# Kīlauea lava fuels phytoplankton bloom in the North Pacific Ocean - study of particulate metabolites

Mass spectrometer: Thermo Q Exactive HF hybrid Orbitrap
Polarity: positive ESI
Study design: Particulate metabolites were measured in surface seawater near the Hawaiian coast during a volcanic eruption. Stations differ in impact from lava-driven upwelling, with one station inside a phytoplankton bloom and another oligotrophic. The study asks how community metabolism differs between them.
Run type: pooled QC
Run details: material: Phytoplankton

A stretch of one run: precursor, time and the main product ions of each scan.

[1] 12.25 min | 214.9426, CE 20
57.0706, 6 / 72.0815, 3 / 77.0391, 1 / 95.0496, 4 / 105.0451, 1
131.9299, 3 / 132.8896, 1 / 141.0004, 67 / 142.0041, 3 / 149.9404, 4
158.0270, 100 / 159.0306, 5 / 172.9563, 2

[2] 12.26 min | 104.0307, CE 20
58.0659, 100 / 60.0814, 9 / 60.9583, 23 / 62.9298, 61 / 74.9356, 9
81.0149, 17 / 90.0201, 15 / 97.0079, 8 / 99.9340, 9

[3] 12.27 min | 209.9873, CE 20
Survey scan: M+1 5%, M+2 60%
50.0637, 7 / 57.0706, 24 / 57.9679, 8 / 84.9602, 27 / 90.8757, 8
117.9598, 21 / 125.9863, 22 / 126.9896, 18 / 135.9700, 10 / 141.0005, 100
143.9966, 13 / 145.0004, 13 / 165.0458, 19 / 166.0433, 10 / 174.0511, 31
175.0491, 18 / 177.0553, 9

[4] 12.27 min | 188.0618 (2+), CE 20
57.0706, 100 / 88.0219, 15 / 123.9646, 19 / 128.9506, 17 / 137.0145, 29
146.0200, 16 / 146.9802, 16 / 163.9401, 19 / 165.0458, 66 / 174.0511, 80
176.5538, 29 / 181.9508, 52 / 221.3737, 22 / 221.3863, 36 / 231.9950, 74
250.0055, 89 / 255.0108, 54 / 273.0215, 59

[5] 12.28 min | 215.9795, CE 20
57.0707, 13 / 58.0739, 6 / 72.0814, 5 / 95.0497, 7 / 96.0530, 4
132.8897, 17 / 133.9263, 7 / 141.0005, 51 / 142.0041, 69 / 142.9963, 38
149.9404, 2 / 150.9001, 5 / 150.9407, 2 / 151.9369, 17 / 158.0270, 75
159.0307, 100 / 160.0229, 63 / 174.9529, 8

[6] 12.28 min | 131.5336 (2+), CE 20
53.3981, 7 / 62.6538, 6 / 71.9819, 6 / 73.6602, 7 / 93.8552, 6
97.0079, 10 / 99.0037, 46 / 122.0194, 100 / 133.9259, 6 / 145.0355, 17
148.9775, 11 / 150.0143, 26 / 152.7918, 7 / 210.3232, 7 / 222.6520, 22
222.6646, 11 / 222.6747, 9 / 232.4906, 6

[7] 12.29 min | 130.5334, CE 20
59.9404, 5 / 65.9653, 6 / 78.9976, 11 / 88.9531, 15 / 97.0080, 100
120.0239, 37

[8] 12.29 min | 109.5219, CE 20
67.0549, 3 / 77.9993, 5 / 81.0706, 3 / 81.8922, 2 / 86.0069, 21
87.0046, 100 / 95.0121, 5 / 96.0098, 15

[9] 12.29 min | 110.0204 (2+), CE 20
77.9994, 6 / 86.0069, 4 / 86.5062, 3 / 87.0046, 100 / 89.5073, 2
95.0122, 2 / 96.0098, 15 / 97.5149, 1 / 98.0139, 1 / 98.5125, 22
110.0204, 2 / 111.9687, 2 / 113.9640, 25 / 129.9789, 1 / 131.9743, 12
154.9901, 3

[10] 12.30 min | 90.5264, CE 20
51.1448, 99 / 66.4535, 96 / 68.2637, 100 / 69.8814, 96 / 78.5534, 90

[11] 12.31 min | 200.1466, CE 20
74.0971, 12 / 76.9286, 18 / 88.9690, 7 / 115.9578, 8 / 117.9548, 64
128.9509, 28 / 133.9681, 6 / 135.9651, 57 / 141.0004, 9 / 146.9614, 19
153.9756, 27 / 158.0031, 9 / 158.9613, 35 / 158.9812, 10 / 176.0136, 6
176.9722, 17 / 176.9917, 6 / 200.1465, 100

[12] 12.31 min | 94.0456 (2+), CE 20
50.5167, 1 / 62.0246, 3 / 71.0298, 100 / 71.5301, 1 / 80.0350, 32
82.5377, 24 / 91.5429, 4 / 94.0456, 4 / 100.0248, 4 / 118.0352, 2

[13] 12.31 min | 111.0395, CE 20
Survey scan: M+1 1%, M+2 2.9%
77.9994, 5 / 87.0046, 100 / 88.0047, 7 / 96.0098, 18 / 97.0100, 7
99.0141, 2

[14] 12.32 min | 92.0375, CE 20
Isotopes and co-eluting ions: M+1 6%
52.0190, 100 / 65.0268, 8 / 65.0394, 12 / 66.0219, 10 / 69.0381, 9
86.9401, 8

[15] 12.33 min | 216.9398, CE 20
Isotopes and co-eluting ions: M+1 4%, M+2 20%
53.0394, 2 / 57.0707, 6 / 72.0815, 3 / 89.9598, 2 / 95.0497, 5
133.9265, 13 / 134.8866, 17 / 142.0038, 4 / 142.9964, 68 / 143.9997, 4
151.9371, 25 / 152.8972, 5 / 159.0304, 7 / 160.0229, 100 / 161.0262, 5
169.9484, 2 / 174.9532, 9 / 175.9129, 3

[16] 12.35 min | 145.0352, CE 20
62.9298, 6 / 103.9560, 7 / 121.9664, 100 / 122.0195, 5

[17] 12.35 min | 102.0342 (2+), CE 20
52.0332, 3 / 56.9655, 100 / 58.5053, 11 / 59.0611, 25 / 60.0451, 4
66.7637, 3 / 67.5106, 30 / 70.0132, 18 / 74.0606, 6 / 75.5007, 3
76.5158, 17 / 79.0185, 98 / 82.2984, 3 / 88.0237, 73 / 90.5264, 14
97.0289, 5 / 99.5315, 9 / 109.3292, 3

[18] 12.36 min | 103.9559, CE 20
58.0659, 100 / 60.0815, 14 / 60.9585, 13 / 62.9297, 68 / 80.0164, 11
81.0147, 19 / 90.0201, 21

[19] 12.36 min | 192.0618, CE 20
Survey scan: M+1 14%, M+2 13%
80.9485, 8 / 100.9683, 6 / 105.9632, 7 / 110.0093, 13 / 113.9640, 25
128.0194, 100 / 131.9743, 17 / 141.9591, 11 / 146.0300, 20 / 149.9563, 35
151.0354, 13 / 156.9755, 6 / 158.9610, 29 / 159.9692, 9 / 167.9768, 7
168.9401, 9 / 170.1191, 5

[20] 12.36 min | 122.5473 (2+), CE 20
50.5626, 11 / 51.0889, 10 / 57.0982, 11 / 74.1934, 12 / 77.0656, 14
79.0185, 23 / 82.1119, 11 / 95.9239, 13 / 100.0249, 52 / 108.3371, 12
116.0222, 11 / 118.0349, 17 / 127.3310, 11 / 130.6709, 10 / 192.5368, 11
219.0090, 100 / 239.3099, 14 / 243.9921, 12

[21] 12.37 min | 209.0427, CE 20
57.0706, 18 / 84.9603, 67 / 102.9707, 10 / 117.9597, 3 / 125.9864, 70
137.0145, 5 / 143.9968, 83 / 145.0002, 4 / 146.0198, 5 / 156.0404, 9
162.0075, 11 / 165.0457, 96 / 167.0130, 11 / 174.0510, 100 / 177.0554, 5
183.0565, 4 / 185.9975, 4 / 188.0617, 4

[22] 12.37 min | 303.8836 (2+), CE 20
69.1342, 5 / 93.1082, 5 / 110.6744, 5 / 211.0145, 5 / 221.2577, 15
221.2712, 11 / 226.8927, 5 / 252.8729, 13 / 254.8890, 5 / 257.0444, 6
275.8763, 5 / 279.8709, 6 / 280.8676, 100 / 292.3747, 8 / 303.8834, 18
410.6277, 6 / 425.5851, 7 / 425.6238, 7

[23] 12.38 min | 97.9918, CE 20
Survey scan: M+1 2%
55.0551, 1 / 56.0502, 2 / 56.9655, 100 / 59.0828, 1 / 74.9759, 1
79.0547, 2 / 87.0195, 1

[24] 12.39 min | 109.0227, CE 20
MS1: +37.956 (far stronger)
64.9911, 6 / 67.0550, 18 / 77.0017, 7 / 81.0705, 13 / 85.0074, 36
86.0069, 100 / 94.0126, 13 / 95.0123, 11

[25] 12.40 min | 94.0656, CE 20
62.0245, 5 / 71.0298, 100 / 80.0350, 26 / 82.0145, 1 / 89.0403, 1
94.0657, 34

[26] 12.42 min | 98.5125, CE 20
56.9655, 100

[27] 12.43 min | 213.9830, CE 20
57.0706, 7 / 72.0815, 3 / 77.0392, 1 / 95.0496, 4 / 105.0451, 1
131.9299, 2 / 141.0004, 64 / 149.9403, 3 / 158.0270, 100 / 172.9563, 1

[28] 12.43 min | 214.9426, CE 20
57.0706, 6 / 72.0815, 3 / 77.0391, 1 / 95.0496, 4 / 105.0451, 1
131.9298, 2 / 141.0004, 67 / 142.0041, 3 / 149.9404, 2 / 158.0270, 100
159.0307, 5

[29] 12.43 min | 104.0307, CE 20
56.9671, 7 / 58.0659, 100 / 60.0815, 12 / 60.9584, 16 / 62.9298, 67
67.9224, 8 / 72.0450, 8 / 81.0150, 15 / 90.0200, 15

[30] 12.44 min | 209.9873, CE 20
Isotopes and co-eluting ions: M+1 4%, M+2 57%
53.0664, 7 / 55.9838, 7 / 57.0706, 30 / 84.9603, 18 / 95.0495, 15
108.0075, 9 / 119.8449, 8 / 125.9863, 17 / 141.0005, 100 / 143.9970, 21
157.0392, 7 / 165.0460, 32 / 166.0430, 16 / 174.0510, 32 / 175.0494, 21
177.0554, 26 / 185.9972, 9 / 186.0603, 10

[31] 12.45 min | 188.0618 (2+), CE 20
57.0707, 92 / 88.0221, 38 / 105.9353, 14 / 123.9457, 11 / 123.9644, 12
146.0199, 19 / 146.9802, 11 / 163.9404, 19 / 165.0459, 69 / 174.0510, 100
176.5535, 16 / 180.9172, 10 / 181.9511, 30 / 221.3848, 38 / 231.9952, 71
250.0058, 83 / 255.0108, 63 / 273.0216, 30

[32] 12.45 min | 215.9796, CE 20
57.0707, 11 / 58.0740, 5 / 72.0815, 5 / 77.0396, 3 / 95.0497, 7
96.0532, 5 / 105.0454, 3 / 132.8896, 13 / 133.9263, 5 / 141.0005, 54
142.0041, 67 / 142.9964, 39 / 150.9004, 4 / 151.9370, 14 / 158.0271, 72
159.0307, 100 / 160.0229, 59 / 174.9532, 8

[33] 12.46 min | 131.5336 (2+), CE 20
53.4748, 6 / 55.2498, 6 / 59.2652, 6 / 61.8050, 6 / 91.3178, 6
97.0082, 7 / 97.9413, 6 / 99.0037, 38 / 106.1299, 6 / 118.0971, 6
122.0195, 100 / 138.6496, 6 / 145.0348, 11 / 148.9771, 7 / 150.0144, 21
222.6504, 24 / 222.6638, 13 / 222.6735, 8

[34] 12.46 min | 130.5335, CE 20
57.0079, 7 / 58.0378, 7 / 78.9978, 15 / 88.9531, 12 / 97.0081, 100
120.0239, 30

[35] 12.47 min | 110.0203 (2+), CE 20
77.9994, 7 / 86.0070, 7 / 86.5062, 3 / 87.0046, 100 / 89.5074, 2
96.0098, 18 / 97.5148, 1 / 98.5125, 24 / 110.0205, 2 / 111.9687, 2
113.9640, 24 / 131.9743, 14 / 154.9902, 2

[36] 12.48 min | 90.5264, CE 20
72.0814, 100 / 77.0683, 80

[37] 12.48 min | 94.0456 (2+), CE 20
50.5167, 1 / 62.0245, 3 / 71.0298, 100 / 71.5301, 2 / 73.5326, 1
80.0350, 33 / 82.0144, 1 / 82.5377, 29 / 91.5429, 5 / 94.0455, 4
100.0248, 5 / 118.0352, 1

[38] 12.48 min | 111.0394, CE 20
77.9994, 7 / 87.0046, 100 / 88.0047, 8 / 96.0098, 18 / 97.0100, 7

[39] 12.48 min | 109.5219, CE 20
53.0360, 2 / 67.0548, 4 / 71.0680, 2 / 77.0017, 3 / 77.9993, 10
86.0069, 24 / 87.0046, 100 / 95.0121, 6 / 96.0098, 17

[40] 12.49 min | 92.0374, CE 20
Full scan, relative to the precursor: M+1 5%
52.0189, 100 / 65.0267, 16 / 65.0393, 14 / 66.0220, 8 / 70.8928, 7

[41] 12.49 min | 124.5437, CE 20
83.0151, 25 / 83.0609, 34 / 101.0255, 100 / 102.0227, 31 / 119.0359, 49

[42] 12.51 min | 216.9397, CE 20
53.0393, 2 / 57.0706, 8 / 72.0814, 3 / 95.0497, 5 / 105.0452, 2
133.9262, 7 / 134.8866, 16 / 141.0002, 1 / 142.0037, 3 / 142.9963, 73
143.9995, 4 / 151.9369, 21 / 152.8970, 5 / 159.0304, 7 / 160.0228, 100
161.0260, 4 / 174.9529, 10 / 175.9131, 2

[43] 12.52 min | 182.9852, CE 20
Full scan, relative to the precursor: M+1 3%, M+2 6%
72.9378, 14 / 90.9482, 7 / 99.9803, 11 / 113.9640, 100 / 117.9907, 62
118.9678, 7 / 121.0681, 11 / 131.9744, 49 / 136.0011, 62 / 137.0022, 8
141.0064, 25 / 141.9586, 83 / 141.9832, 9 / 149.0993, 30 / 154.9904, 9
159.0170, 30 / 159.9692, 94 / 182.9851, 20

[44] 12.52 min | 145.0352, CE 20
62.9298, 6 / 103.9560, 7 / 121.9663, 100 / 122.0194, 4

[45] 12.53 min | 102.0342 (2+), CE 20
55.1189, 2 / 56.9655, 100 / 56.9933, 3 / 58.5053, 11 / 58.8611, 3
59.0611, 32 / 67.5106, 31 / 70.0134, 13 / 73.4337, 3 / 74.0608, 3
76.3017, 3 / 76.5157, 17 / 79.0185, 92 / 88.0237, 71 / 90.5264, 7
97.0289, 7 / 99.5315, 11 / 174.4743, 3

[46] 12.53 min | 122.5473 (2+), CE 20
54.9926, 16 / 58.7237, 20 / 58.7748, 15 / 59.6581, 19 / 61.1355, 18
99.2777, 19 / 100.0249, 98 / 104.8660, 19 / 116.6561, 17 / 117.9187, 21
118.0352, 44 / 150.6163, 18 / 150.6755, 19 / 182.5405, 20 / 221.4698, 100

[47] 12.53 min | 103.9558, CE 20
58.0659, 100 / 58.9615, 10 / 60.9584, 22 / 62.9298, 66 / 81.0148, 16

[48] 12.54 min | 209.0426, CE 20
57.0706, 17 / 84.9603, 74 / 102.9707, 11 / 117.9596, 3 / 125.9864, 73
137.0145, 4 / 143.9968, 89 / 146.0200, 3 / 149.0598, 3 / 156.0403, 7
162.0073, 14 / 165.0457, 71 / 166.0435, 3 / 167.0128, 13 / 174.0510, 100
177.0552, 6 / 183.0564, 4 / 188.0616, 4

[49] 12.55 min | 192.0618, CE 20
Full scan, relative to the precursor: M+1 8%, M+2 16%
75.9912, 6 / 80.9484, 8 / 105.9633, 8 / 110.0089, 8 / 128.0194, 100
146.0298, 16 / 151.0354, 23 / 152.8644, 7 / 158.9615, 7 / 168.9399, 8

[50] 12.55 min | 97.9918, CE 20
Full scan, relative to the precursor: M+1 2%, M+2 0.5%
56.0504, 3 / 56.9655, 100 / 70.0660, 1 / 79.0549, 2 / 95.1069, 1
97.9920, 1

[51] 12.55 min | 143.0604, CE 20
101.0713, 29 / 113.9640, 30 / 118.9677, 76 / 119.9878, 38 / 120.0238, 100
137.9982, 44

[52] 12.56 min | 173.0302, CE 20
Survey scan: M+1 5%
90.9037, 5 / 99.0036, 1 / 108.9142, 2 / 122.0194, 18 / 125.9611, 1
130.9326, 1 / 130.9667, 6 / 131.9299, 33 / 132.0037, 16 / 145.0352, 1
148.9435, 2 / 148.9770, 16 / 149.9404, 80 / 150.0142, 100 / 167.9509, 5
173.0301, 11

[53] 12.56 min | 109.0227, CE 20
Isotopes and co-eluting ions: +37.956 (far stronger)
67.0549, 12 / 77.0018, 10 / 81.0706, 7 / 85.0073, 39 / 86.0069, 100
95.0121, 15

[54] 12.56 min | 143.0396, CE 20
96.0528, 22 / 101.0715, 24 / 113.9641, 42 / 118.9675, 100 / 118.9916, 26
119.9878, 48 / 120.0239, 88 / 131.9748, 23 / 137.9983, 53 / 143.0399, 25

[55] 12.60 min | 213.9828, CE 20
57.0706, 6 / 72.0814, 3 / 77.0391, 1 / 95.0496, 4 / 105.0451, 1
131.9298, 2 / 141.0004, 68 / 149.9404, 4 / 158.0270, 100 / 172.9564, 1

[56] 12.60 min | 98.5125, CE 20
56.9655, 100

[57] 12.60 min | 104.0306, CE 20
58.0659, 100 / 58.9615, 11 / 60.0452, 8 / 60.0815, 9 / 60.9584, 22
62.9298, 80 / 81.0150, 21 / 87.9864, 7 / 90.0203, 10

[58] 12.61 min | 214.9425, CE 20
57.0706, 6 / 72.0814, 3 / 77.0391, 1 / 95.0496, 4 / 105.0452, 2
131.9298, 2 / 132.8897, 1 / 141.0004, 67 / 142.0041, 3 / 149.9404, 2
158.0270, 100 / 159.0306, 4

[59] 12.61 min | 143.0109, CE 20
96.0529, 21 / 101.0713, 34 / 113.9639, 40 / 115.9479, 17 / 115.9539, 18
118.9675, 74 / 119.9879, 32 / 120.0239, 100 / 137.9982, 47

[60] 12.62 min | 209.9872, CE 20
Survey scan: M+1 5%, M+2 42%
57.0706, 28 / 74.9752, 10 / 84.9602, 40 / 93.0765, 11 / 95.0497, 12
117.9598, 20 / 125.9865, 25 / 126.9895, 14 / 141.0004, 100 / 143.9966, 19
145.0003, 18 / 165.0455, 31 / 166.0436, 25 / 174.0512, 50 / 175.0489, 30
177.0548, 20 / 185.9972, 15 / 192.1022, 13

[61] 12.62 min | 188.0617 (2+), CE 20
57.0706, 100 / 88.0220, 37 / 123.9648, 28 / 137.0149, 21 / 146.0195, 33
146.9805, 32 / 163.9404, 29 / 165.0457, 93 / 174.0511, 82 / 176.5536, 22
181.9510, 25 / 185.5595, 18 / 218.7885, 72 / 218.8018, 51 / 231.9950, 79
250.0054, 74 / 255.0112, 62 / 273.0210, 34

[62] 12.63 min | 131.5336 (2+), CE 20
83.6403, 8 / 90.9037, 8 / 97.0079, 10 / 98.0270, 7 / 98.6361, 8
99.0036, 39 / 120.0243, 7 / 122.0195, 100 / 123.8118, 8 / 125.5602, 8
145.0352, 18 / 150.0140, 28 / 159.2287, 7 / 219.7857, 39 / 219.7996, 17
220.1134, 7 / 254.2309, 7 / 254.4923, 8

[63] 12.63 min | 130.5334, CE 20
74.0429, 7 / 78.9976, 11 / 88.9531, 18 / 97.0080, 100 / 111.1490, 7
120.0237, 33

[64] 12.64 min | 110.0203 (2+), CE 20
67.0549, 1 / 72.9377, 1 / 77.9993, 5 / 86.0069, 6 / 86.5061, 3
87.0046, 100 / 89.5071, 3 / 96.0098, 17 / 97.5147, 1 / 98.5125, 20
110.0203, 4 / 111.9686, 2 / 113.9639, 22 / 131.9743, 14 / 154.9901, 3
220.5055, 4

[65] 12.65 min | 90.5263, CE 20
51.9459, 61 / 72.0815, 100

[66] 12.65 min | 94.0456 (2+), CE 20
62.0245, 3 / 71.0298, 100 / 80.0350, 33 / 82.5377, 27 / 91.5429, 5
100.0249, 4 / 118.0350, 2

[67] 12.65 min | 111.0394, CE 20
77.9994, 7 / 87.0046, 100 / 88.0047, 8 / 96.0098, 18 / 97.0100, 8
99.0139, 2

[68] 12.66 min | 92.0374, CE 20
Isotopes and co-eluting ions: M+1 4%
52.0189, 100 / 65.0266, 16 / 65.0393, 12 / 92.0375, 10

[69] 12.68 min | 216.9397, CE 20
53.0393, 2 / 57.0706, 9 / 72.0814, 4 / 95.0496, 3 / 105.0450, 2
133.9265, 10 / 134.8866, 15 / 142.0038, 4 / 142.9963, 68 / 143.9996, 3
151.9369, 21 / 152.8970, 5 / 158.0267, 2 / 159.0306, 7 / 160.0229, 100
161.0258, 6 / 174.9531, 9 / 175.9132, 2

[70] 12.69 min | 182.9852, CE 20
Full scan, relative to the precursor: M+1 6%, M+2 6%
72.9379, 14 / 90.9481, 7 / 99.9803, 7 / 113.9640, 100 / 117.9907, 51
118.9675, 10 / 121.0680, 11 / 131.9743, 38 / 136.0011, 49 / 137.0018, 6
141.0065, 20 / 141.9586, 87 / 141.9833, 10 / 149.0991, 21 / 154.9901, 14
159.0170, 27 / 159.9691, 93 / 182.9850, 16

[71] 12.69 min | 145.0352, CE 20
62.9298, 7 / 103.9559, 7 / 121.9663, 100 / 122.0194, 4

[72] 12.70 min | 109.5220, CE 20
63.9458, 2 / 67.0548, 3 / 77.0018, 2 / 77.9993, 8 / 81.0704, 4
85.0074, 2 / 86.0069, 26 / 87.0046, 100 / 95.0120, 4 / 96.0098, 25

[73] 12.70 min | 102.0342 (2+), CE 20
51.1365, 3 / 56.9655, 100 / 58.5053, 6 / 59.0611, 43 / 60.0644, 4
67.5105, 27 / 70.0133, 16 / 74.0607, 8 / 76.5158, 16 / 77.5801, 4
79.0185, 99 / 88.0237, 77 / 90.5262, 18 / 97.0288, 4 / 99.5315, 10
126.9938, 3 / 131.9458, 3 / 134.8074, 4

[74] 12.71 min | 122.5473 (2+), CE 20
52.4648, 15 / 57.4934, 21 / 64.4051, 21 / 79.0185, 29 / 82.0142, 22
82.5915, 20 / 85.7465, 20 / 89.2393, 18 / 100.0248, 97 / 104.1382, 24
110.1107, 20 / 218.1691, 24 / 221.4690, 100
